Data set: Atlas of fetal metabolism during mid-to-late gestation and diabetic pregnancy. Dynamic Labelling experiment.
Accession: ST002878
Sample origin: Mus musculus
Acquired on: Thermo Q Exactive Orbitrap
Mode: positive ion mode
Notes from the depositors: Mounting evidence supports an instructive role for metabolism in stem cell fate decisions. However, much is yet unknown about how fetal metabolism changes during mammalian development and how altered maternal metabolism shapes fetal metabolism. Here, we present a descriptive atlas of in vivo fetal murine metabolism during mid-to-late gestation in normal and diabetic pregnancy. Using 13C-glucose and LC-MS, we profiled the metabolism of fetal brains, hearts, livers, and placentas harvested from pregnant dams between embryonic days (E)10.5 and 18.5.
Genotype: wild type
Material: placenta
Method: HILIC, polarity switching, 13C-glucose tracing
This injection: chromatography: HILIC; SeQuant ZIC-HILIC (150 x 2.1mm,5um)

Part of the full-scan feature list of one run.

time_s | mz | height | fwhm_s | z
81 | 350.834 | 9.5e3 | 37 | -
81 | 352.831 | 7.1e3 | 37 | -
81 | 186.912 | 5.4e3 | 40 | -
81 | 140.959 | 4.6e3 | 40 | -
81 | 180.896 | 4.4e3 | 27 | -
81 | 304.825 | 4.3e3 | 27 | -
81 | 408.792 | 3.0e3 | 27 | -
81 | 151.075 | 2.6e3 | 30 | -
81 | 280.161 | 2.5e3 | 34 | -
81 | 344.817 | 2.4e3 | 23 | -
81 | 172.110 | 2.2e3 | 23 | -
85 | 286.859 | 7.6e3 | 37 | -
85 | 294.032 | 6.8e3 | 34 | -
85 | 309.983 | 2.7e3 | 40 | -
91 | 212.105 | 2.8e4 | 19 | -
94 | 337.273 | 8.6e4 | 12 | -
94 | 339.289 | 7.0e4 | 12 | -
94 | 383.217 | 6.6e4 | 16 | -
94 | 90.092 | 4.5e4 | 19 | -
94 | 212.084 | 4.3e4 | 12 | -
94 | 209.068 | 1.8e4 | 9 | -
97 | 253.216 | 8.3e4 | 9 | -
97 | 118.086 | 6.2e4 | 36 | -
97 | 261.121 | 1.9e4 | 12 | -
103 | 202.180 | 8.0e4 | 46 | -
109 | 91.055 | 6.4e4 | 30 | -
112 | 205.086 | 8.1e4 | 30 | -
115 | 115.075 | 7.0e4 | 9 | -
115 | 90.066 | 5.3e4 | 16 | -
118 | 276.195 | 8.1e4 | 146 | -
118 | 520.508 | 6.9e4 | 16 | -
118 | 383.217 | 6.8e4 | 13 | -
118 | 828.550 | 5.4e4 | 13 | -
118 | 183.101 | 5.3e4 | 9 | -
118 | 813.681 | 4.9e4 | 13 | -
118 | 193.133 | 4.3e4 | 22 | -
118 | 130.159 | 3.9e4 | 156 | -
121 | 86.097 | 9.3e4 | 81 | -
121 | 365.206 | 5.8e4 | 22 | -
121 | 313.175 | 5.2e4 | 13 | -
121 | 186.112 | 5.1e4 | 9 | -
124 | 116.071 | 7.9e4 | 10 | -
124 | 172.097 | 7.4e4 | 13 | -
124 | 204.123 | 7.0e4 | 13 | -
124 | 144.102 | 6.4e4 | 26 | -
124 | 190.107 | 6.3e4 | 16 | -
124 | 185.117 | 4.6e4 | 16 | -
124 | 132.102 | 4.2e4 | 13 | -
124 | 228.123 | 3.0e4 | 13 | -
128 | 118.086 | 9.4e4 | 120 | -
128 | 193.094 | 8.2e4 | 26 | -
128 | 156.102 | 8.2e4 | 13 | -
128 | 141.113 | 4.3e4 | 88 | -
128 | 213.094 | 3.4e4 | 36 | -
128 | 316.211 | 3.1e4 | 10 | -
131 | 90.092 | 5.8e4 | 159 | -
131 | 144.927 | 5.3e4 | 108 | -
131 | 168.946 | 5.1e4 | 29 | -
131 | 212.033 | 4.9e4 | 29 | -
131 | 146.060 | 4.5e4 | 10 | -
131 | 115.095 | 3.7e4 | 19 | -
131 | 252.024 | 2.2e4 | 19 | -
131 | 322.271 | 2.2e4 | 10 | -
131 | 296.051 | 2.2e4 | 16 | -
131 | 112.076 | 1.3e4 | 62 | -
131 | 111.044 | 1.2e4 | 19 | -
131 | 124.076 | 1.1e4 | 23 | -
131 | 290.884 | 1.1e4 | 23 | -
131 | 329.004 | 8.8e3 | 124 | -
131 | 226.107 | 7.8e3 | 23 | -
134 | 137.071 | 8.4e4 | 16 | -
134 | 167.070 | 3.0e4 | 16 | -
134 | 151.096 | 1.8e4 | 26 | -
134 | 229.044 | 1.7e4 | 13 | -
134 | 366.210 | 1.0e4 | 49 | -
137 | 198.052 | 6.1e4 | 13 | -
137 | 222.052 | 3.7e4 | 13 | -
137 | 303.199 | 1.9e4 | 23 | -
137 | 251.026 | 1.3e4 | 13 | -
141 | 208.154 | 4.5e4 | 32 | -
141 | 134.081 | 2.5e4 | 20 | -
141 | 143.081 | 2.4e4 | 23 | -
141 | 120.056 | 2.1e4 | 10 | -
141 | 332.868 | 1.5e4 | 59 | -
141 | 112.051 | 1.4e4 | 23 | -
141 | 294.873 | 7.0e3 | 56 | -
141 | 173.128 | 6.5e3 | 16 | -
144 | 136.062 | 5.2e4 | 26 | -
144 | 398.840 | 9.6e3 | 52 | -
147 | 144.982 | 6.9e4 | 124 | -
147 | 112.116 | 3.8e4 | 78 | -
147 | 124.087 | 3.4e4 | 19 | -
147 | 146.980 | 3.0e4 | 131 | -
147 | 292.875 | 2.6e4 | 59 | -
147 | 112.108 | 2.5e4 | 29 | -
147 | 292.035 | 1.6e4 | 56 | -
147 | 226.904 | 1.4e4 | 56 | -
147 | 220.132 | 1.2e4 | 46 | -
147 | 121.966 | 1.1e4 | 104 | -
147 | 246.183 | 7.7e3 | 13 | -
